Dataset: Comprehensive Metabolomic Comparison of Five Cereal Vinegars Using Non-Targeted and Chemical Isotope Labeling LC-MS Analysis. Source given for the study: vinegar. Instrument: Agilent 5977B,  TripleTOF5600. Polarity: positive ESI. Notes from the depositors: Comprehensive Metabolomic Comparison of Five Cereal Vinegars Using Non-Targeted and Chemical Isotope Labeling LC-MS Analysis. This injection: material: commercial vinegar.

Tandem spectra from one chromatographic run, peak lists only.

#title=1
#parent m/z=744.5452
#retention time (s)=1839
#m/z,Relative
744.5507,100
157.1247,12
331.2629,7
215.1672,5
727.5356,5
99.0807,4
727.4967,3
115.0764,3
273.2086,2

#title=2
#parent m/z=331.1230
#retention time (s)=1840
#m/z,Relative
98.9852,100
313.0328,46
80.9763,35
295.0259,33
195.0454,9
85.1055,6

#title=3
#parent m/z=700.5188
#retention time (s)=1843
#m/z,Relative
700.5242,100
57.0356,33
157.1206,29
115.0688,15
683.4635,5
683.5262,5
99.0873,3

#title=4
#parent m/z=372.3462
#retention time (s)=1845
#m/z,Relative
268.0003,100
356.0692,54
266.9970,46
251.9673,44
73.0489,40
250.9609,28
282.0413,27
223.9386,23
205.0131,20
266.0374,15
133.0137,10
281.0455,10
249.9783,10
74.0472,9
130.0589,7
129.0527,5
286.0119,5
248.9859,5
207.0330,4
88.0759,4
111.0463,4
266.0203,2

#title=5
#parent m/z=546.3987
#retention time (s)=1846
#m/z,Relative
147.1018,100
529.3892,30
73.0638,26
529.3584,20
183.0972,18
221.1039,6
131.0886,5

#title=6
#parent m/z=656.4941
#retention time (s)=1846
#m/z,Relative
157.1247,100
639.4639,77
215.1626,22
157.1147,19
57.0387,11
101.0975,8

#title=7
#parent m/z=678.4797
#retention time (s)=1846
#m/z,Relative
661.4480,100
147.1017,31
661.4822,24
147.0857,13
227.1250,10
247.2121,7
661.4732,5

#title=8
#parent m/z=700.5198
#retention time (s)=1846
#m/z,Relative
683.4772,100
157.1197,92
99.0806,25
215.1620,14
57.0387,10

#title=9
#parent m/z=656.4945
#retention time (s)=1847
#m/z,Relative
656.4919,100
157.1235,22
215.1600,20
639.4845,16
57.0366,5
99.0804,5
233.1763,5
115.0749,4
101.0962,2
175.1358,2
59.0553,2
99.0842,2
389.2805,2
59.0504,1

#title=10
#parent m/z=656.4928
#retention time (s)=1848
#m/z,Relative
157.1227,100
215.1492,33
57.0389,25
309.2379,23
639.4774,22
215.1630,10
117.1001,10
115.0809,10
101.0940,9
117.0925,5
59.0498,3
57.0350,3

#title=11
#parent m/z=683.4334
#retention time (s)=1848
#m/z,Relative
683.4235,100
683.4429,64
665.3769,5

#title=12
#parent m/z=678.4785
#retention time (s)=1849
#m/z,Relative
661.4438,100
678.4726,98
147.1038,33
291.2349,21
371.2081,17
271.1615,16
315.1748,15
569.4120,15
147.0898,13
441.3113,10
661.4688,10
335.2511,9
73.0651,8
165.0940,3

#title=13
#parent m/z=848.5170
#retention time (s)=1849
#m/z,Relative
848.5136,100
831.4982,17
831.4625,12
225.1290,5
373.2272,5
177.1089,3
683.3977,3
133.0843,2
373.2042,2
89.0654,2
105.0676,2
149.1009,2
131.0724,2
623.3816,1

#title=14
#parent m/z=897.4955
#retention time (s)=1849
#m/z,Relative
897.4819,100
897.5137,38
897.5509,12
897.4185,6
897.6277,4

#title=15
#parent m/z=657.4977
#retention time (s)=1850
#m/z,Relative
657.4915,100
157.1191,21
158.1255,13
640.4830,13
640.4536,10
57.0343,7
215.1720,5
233.1784,5
611.3374,5
273.2200,4
611.3579,4
557.6102,3
219.0479,1
216.1709,1
117.0979,1

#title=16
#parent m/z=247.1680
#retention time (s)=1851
#m/z,Relative
219.1799,100
203.1467,33
165.1070,24
148.0802,23
124.0837,21
131.0876,16
219.1652,14
163.1111,12
55.0564,10
84.9618,9
79.0608,8
173.0903,6
57.0758,5
115.0500,5
55.9374,3

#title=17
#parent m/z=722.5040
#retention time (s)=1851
#m/z,Relative
722.5074,100
705.4799,26
291.2251,18
147.1018,16
705.4373,9
541.3955,9
247.2069,5
221.1371,5
203.1065,5
73.0695,1

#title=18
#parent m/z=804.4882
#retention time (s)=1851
#m/z,Relative
804.4875,100
787.4479,18
683.3784,11
787.4980,8
225.1254,7
373.2153,7
177.1095,5
801.9174,4
133.0847,3
269.1521,2
105.0685,2
89.0602,2
787.4030,1
683.4110,1
401.2227,1

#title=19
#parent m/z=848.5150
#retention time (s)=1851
#m/z,Relative
848.5054,100
831.4584,31
727.4390,27
831.5197,27
133.0820,19
177.1155,7
105.0726,7
225.1324,6
225.1218,4
89.0628,1

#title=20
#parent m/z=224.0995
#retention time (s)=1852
#m/z,Relative
208.0305,100
192.0006,73
165.9848,18
134.0172,17
137.9648,11
191.0093,10
83.9320,9
149.0364,7
118.9953,6
96.9397,6
154.8946,5
150.0261,5
149.0205,5
141.9344,5
74.0497,5
176.9726,4
119.9980,3

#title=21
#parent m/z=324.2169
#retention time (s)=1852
#m/z,Relative
149.0212,100
201.0430,26
279.0969,20
57.0734,5

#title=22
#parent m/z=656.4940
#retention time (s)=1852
#m/z,Relative
656.4858,100
639.4860,41
157.1229,26
57.0374,12
99.0800,9
215.1653,9
273.1942,7
215.1539,2

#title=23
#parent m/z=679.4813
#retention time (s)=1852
#m/z,Relative
662.4567,100
147.1010,50
441.3405,33
662.4267,29
271.1605,26
73.0644,22
165.0912,21
248.2059,16
148.1021,7
398.2962,7
316.1690,6
57.0393,4
442.3150,4

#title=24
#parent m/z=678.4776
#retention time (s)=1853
#m/z,Relative
661.4492,100
147.1021,46
73.0657,19
291.2333,16
315.1809,14
441.3203,14
661.4912,11
569.4034,9
209.1096,8
247.1975,6
165.0954,6
101.0634,5
291.2099,5
55.0572,5
271.1364,5
147.0722,4
89.0627,4
335.2685,4
75.0492,4
661.4815,4
121.0644,4
271.1540,4

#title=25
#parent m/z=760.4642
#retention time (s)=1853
#m/z,Relative
760.4622,100
743.4359,25
639.3645,16
105.0714,9
225.1314,9
373.2052,7
133.0835,5
639.3922,5
89.0578,5
373.2188,3
743.3967,3
177.1129,3
355.2068,2
269.1530,2
221.1387,2
357.2216,2
313.1641,2
265.1684,2
147.0807,2
251.1498,2
357.2044,1
357.0577,1

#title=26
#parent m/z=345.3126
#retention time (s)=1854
#m/z,Relative
284.2664,100
223.0322,14
128.0605,11
70.0677,11
345.3113,6
246.2266,5
89.0774,3

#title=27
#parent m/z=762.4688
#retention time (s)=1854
#m/z,Relative
762.4799,100
745.4332,22
105.0658,7
357.0652,7
133.0848,5
177.1148,5
760.0209,3
121.0702,2
225.1384,1

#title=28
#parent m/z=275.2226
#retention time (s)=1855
#m/z,Relative
257.2524,100
257.2665,76
202.0549,63
201.0487,52
125.9786,49
156.8850,46
184.0410,40
57.0721,39
150.9291,36
185.1426,30
100.9324,29
202.0426,26
88.0694,21
140.9084,17
98.9755,15
72.9401,13

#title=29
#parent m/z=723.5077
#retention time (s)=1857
#m/z,Relative
723.5056,100
706.4897,20
706.4427,12
147.1017,12
614.4071,5
292.2310,4
221.1294,4
148.1078,4
485.3491,2
73.0668,2
486.3492,1
442.3066,1

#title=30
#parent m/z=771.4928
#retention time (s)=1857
#m/z,Relative
771.4993,100
271.1515,2
